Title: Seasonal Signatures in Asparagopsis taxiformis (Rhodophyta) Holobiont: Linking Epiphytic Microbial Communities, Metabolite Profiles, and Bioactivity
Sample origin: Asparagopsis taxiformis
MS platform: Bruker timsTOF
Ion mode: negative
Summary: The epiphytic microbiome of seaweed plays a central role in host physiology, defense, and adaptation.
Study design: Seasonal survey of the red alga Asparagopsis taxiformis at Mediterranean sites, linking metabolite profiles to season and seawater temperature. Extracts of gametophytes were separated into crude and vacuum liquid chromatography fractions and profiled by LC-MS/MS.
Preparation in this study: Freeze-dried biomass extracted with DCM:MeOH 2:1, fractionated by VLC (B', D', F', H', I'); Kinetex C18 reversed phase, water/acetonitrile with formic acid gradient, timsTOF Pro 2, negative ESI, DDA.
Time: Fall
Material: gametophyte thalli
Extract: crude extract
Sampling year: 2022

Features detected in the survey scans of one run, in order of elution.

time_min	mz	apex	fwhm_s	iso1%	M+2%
10.70	613.5429	1.5e3	16	-	-
10.73	726.2606	2.5e3	11	-	-
10.73	130.9444	2.4e3	71	-	-
10.73	214.8351	2.3e3	148	-	-
10.73	536.3837	1.7e3	13	-	-
10.76	395.3901	3.0e3	31	-	-
10.76	691.2872	2.0e3	52	-	-
10.76	582.3589	1.9e3	59	-	-
10.76	196.9105	1.5e3	31	-	-
10.76	599.5264	1.5e3	15	-	-
10.76	118.9269	1.4e3	18	-	-
10.76	615.3626	1.3e3	29	-	-
10.76	834.6768	1.3e3	20	-	-
10.76	667.5407	1.3e3	15	-	-
10.76	279.8130	1.2e3	13	-	-
10.79	307.1959	3.5e3	77	-	-
10.79	487.2687	1.5e3	24	-	-
10.79	479.4834	1.4e3	37	-	-
10.79	294.1796	1.2e3	18	-	-
10.83	187.8772	2.1e3	49	-	-
10.83	637.4693	2.1e3	19	-	-
10.83	404.3286	1.3e3	11	-	-
10.86	467.2325	3.6e3	64	-	-
10.86	909.3913	2.8e3	8	-	-
10.86	949.4650	1.6e3	7	-	-
10.86	591.4306	1.6e3	38	-	-
10.89	655.5081	3.1e3	39	-	-
10.89	548.4249	2.9e3	84	-	-
10.89	644.5758	2.2e3	37	-	-
10.89	641.5304	1.9e3	11	-	-
10.89	199.1705	1.9e3	41	-	-
10.92	737.4700	3.2e3	39	-	-
10.92	795.5627	2.8e3	18	62	93
10.92	973.5123	2.8e3	19	-	-
10.92	801.5392	2.5e3	15	-	-
10.92	773.6332	2.3e3	31	-	-
10.92	669.4087	1.9e3	20	-	-
10.92	779.5138	1.8e3	23	-	-
10.92	325.1856	1.3e3	13	-	-
10.95	959.4951	3.3e3	22	68	-
10.95	629.4926	2.3e3	27	-	-
10.95	719.7880	2.2e3	16	-	-
10.95	815.5521	2.0e3	13	-	-
10.95	550.3860	2.0e3	65	-	-
10.95	738.2196	1.9e3	11	-	-
10.95	719.8763	1.9e3	14	-	-
10.95	596.3759	1.7e3	31	-	-
10.95	624.5580	1.7e3	9	-	-
10.95	290.7759	1.6e3	23	-	-
10.95	678.6034	1.5e3	13	-	-
10.98	485.2716	3.6e3	32	42	-
10.98	769.4126	3.5e3	21	44	-
10.98	718.6061	3.2e3	16	72	-
10.98	718.5750	3.2e3	17	84	-
10.98	599.4900	2.9e3	22	-	-
10.98	174.0774	2.8e3	30	-	-
10.98	865.4651	2.7e3	18	-	-
10.98	657.3362	2.7e3	42	58	-
10.98	383.1751	2.5e3	58	-	-
10.98	845.6375	2.5e3	36	-	-
10.98	719.6493	2.4e3	13	79	-
10.98	704.9379	2.4e3	12	68	-
10.98	719.1166	2.4e3	13	111	-
10.98	129.0557	2.4e3	58	-	-
10.98	719.6798	2.4e3	11	81	-
10.98	718.6940	2.3e3	13	124	-
10.98	718.7646	2.3e3	8	-	-
10.98	719.0004	2.3e3	14	-	-
10.98	320.9993	2.3e3	7	-	-
10.98	705.6727	2.2e3	13	-	-
10.98	789.5354	2.2e3	15	-	-
10.98	704.9768	2.2e3	13	-	-
10.98	718.8302	2.1e3	13	-	-
10.98	705.8449	2.1e3	11	-	-
10.98	719.9156	2.1e3	14	-	-
10.98	719.8409	2.1e3	11	-	-
10.98	704.7697	2.0e3	11	120	-
10.98	783.4287	2.0e3	20	-	-
10.98	740.2183	2.0e3	9	-	-
10.98	618.2807	2.0e3	13	-	-
10.98	585.4743	1.9e3	21	-	-
10.98	669.6043	1.9e3	28	-	-
10.98	705.8893	1.8e3	13	-	-
10.98	799.5521	1.8e3	11	-	-
10.98	625.3989	1.7e3	21	-	-
10.98	656.5113	1.7e3	20	-	-
10.98	705.9790	1.7e3	13	-	-
10.98	657.5054	1.6e3	30	-	-
10.98	753.5481	1.5e3	19	-	-
10.98	174.8411	1.5e3	17	-	-
10.98	425.1859	1.5e3	14	-	-
10.98	714.4289	1.4e3	9	-	-
10.98	759.3837	1.4e3	15	-	-
10.98	115.0400	1.4e3	16	-	-
11.01	647.3064	3.4e3	28	-	-
11.01	539.3269	3.0e3	61	46	-
11.01	443.1417	3.0e3	61	-	-
11.01	121.0297	3.0e3	28	-	-
11.01	705.2124	2.8e3	11	76	-
11.01	611.3844	2.6e3	44	59	-
11.01	1029.3983	2.4e3	16	-	-
11.01	705.1449	2.4e3	13	-	-
11.01	705.8177	2.3e3	10	-	-
11.01	722.2989	2.3e3	14	-	-
11.01	719.7140	2.3e3	12	83	-
11.01	718.7250	2.3e3	13	-	-
11.01	719.7410	2.2e3	11	-	-
11.01	846.6380	2.2e3	39	-	-
11.01	717.5732	2.2e3	38	-	-
11.01	481.3028	2.2e3	124	-	-
11.01	705.7592	2.1e3	14	-	-
11.01	738.4730	2.1e3	41	-	-
11.01	704.5062	2.1e3	9	89	-
11.01	704.6679	2.1e3	11	104	-
11.01	718.8619	2.1e3	11	139	-
11.01	893.4961	2.0e3	12	-	-
11.01	719.8112	1.9e3	11	88	-
11.01	311.1177	1.9e3	85	-	-
11.01	755.4274	1.9e3	31	-	-
11.01	171.1028	1.8e3	45	-	-
11.01	803.5515	1.8e3	8	-	-
11.01	514.2740	1.8e3	9	-	-
11.01	733.4359	1.7e3	16	-	-
11.01	715.4232	1.7e3	11	-	-
11.01	705.9582	1.7e3	11	-	-
11.01	779.5725	1.6e3	17	-	-
11.01	343.2677	1.6e3	44	-	-
11.01	531.3736	1.5e3	39	-	-
11.01	340.3229	1.5e3	14	-	-
11.04	479.3051	3.6e3	44	-	-
11.04	172.8432	3.5e3	64	-	-
11.04	765.5562	3.4e3	21	61	-
11.04	746.3464	3.3e3	24	-	-
11.04	141.0172	3.1e3	54	-	-
11.04	501.4164	3.0e3	45	-	-
11.04	452.0179	2.6e3	7	-	-
11.04	555.3099	2.2e3	73	-	-
11.04	807.4819	2.2e3	9	-	-
11.04	421.1493	2.1e3	39	-	-
11.04	671.3483	2.0e3	42	-	-
11.04	680.3183	2.0e3	23	-	-
11.04	237.0987	1.8e3	55	-	-
11.04	411.1698	1.8e3	120	-	-
11.04	103.0037	1.7e3	30	-	-
11.04	601.3546	1.6e3	34	-	-
11.04	118.9271	1.6e3	12	-	-
11.04	421.2813	1.4e3	14	-	-
11.04	724.5030	1.4e3	25	-	-
11.08	585.3605	2.6e3	60	-	-
11.08	760.6198	2.3e3	59	-	-
11.08	645.5140	1.7e3	49	-	-
11.08	170.8451	1.6e3	56	-	-
11.08	825.6456	1.4e3	10	-	-
11.08	854.5369	1.4e3	8	-	-
11.10	761.5362	3.2e3	10	-	-
11.10	114.9343	2.6e3	61	-	-
11.10	561.4388	2.4e3	61	-	-
11.10	553.3122	2.1e3	80	-	-
11.10	517.2837	2.0e3	63	-	-
11.10	773.3624	1.9e3	18	-	-
11.10	539.3916	1.7e3	19	-	-
11.10	702.3043	1.3e3	17	-	-
11.10	680.4775	1.3e3	15	-	-
11.12	615.3621	1.6e3	18	-	-
11.12	365.2190	1.5e3	48	-	-
11.14	841.5322	3.5e3	6	-	-
11.14	855.5468	3.2e3	6	-	-
11.14	692.2646	3.2e3	5	-	-
11.14	436.8559	3.1e3	7	-	-
11.14	765.3323	1.4e3	10	-	-
11.14	749.5403	1.1e3	5	-	-
11.16	299.0449	3.5e3	68	-	-
11.16	240.7929	3.0e3	5	-	-
11.16	763.3345	2.1e3	19	-	-
11.16	919.4452	1.9e3	6	-	-
11.16	759.4639	1.8e3	5	-	-
11.16	171.1391	1.3e3	8	-	-
11.18	351.2033	3.3e3	119	-	-
11.18	127.0014	3.2e3	59	-	-
11.18	655.3581	1.5e3	11	-	-
11.18	1019.3709	1.4e3	5	-	-
11.20	130.9442	2.4e3	31	-	-
11.20	196.8429	1.9e3	59	-	-
11.20	253.0934	1.9e3	60	-	-
11.24	320.9982	2.6e3	13	-	-
11.24	479.4833	1.5e3	14	-	-
11.27	302.9878	1.8e3	9	-	-
11.31	519.3250	3.3e3	6	-	-
11.38	391.0211	1.8e3	9	-	-
11.40	476.2762	2.5e3	12	-	-
11.40	496.2820	2.3e3	11	-	-
11.40	298.2394	1.9e3	5	-	-
11.40	556.3020	1.6e3	8	-	-
11.44	680.3182	1.3e3	6	-	-
11.46	974.5154	1.4e3	15	-	-
11.48	959.4957	3.0e3	20	50	-
11.50	949.4670	3.0e3	26	47	-
11.51	973.5112	3.1e3	22	-	-
11.51	497.3407	2.2e3	6	-	-
11.53	720.2962	2.1e3	5	-	-
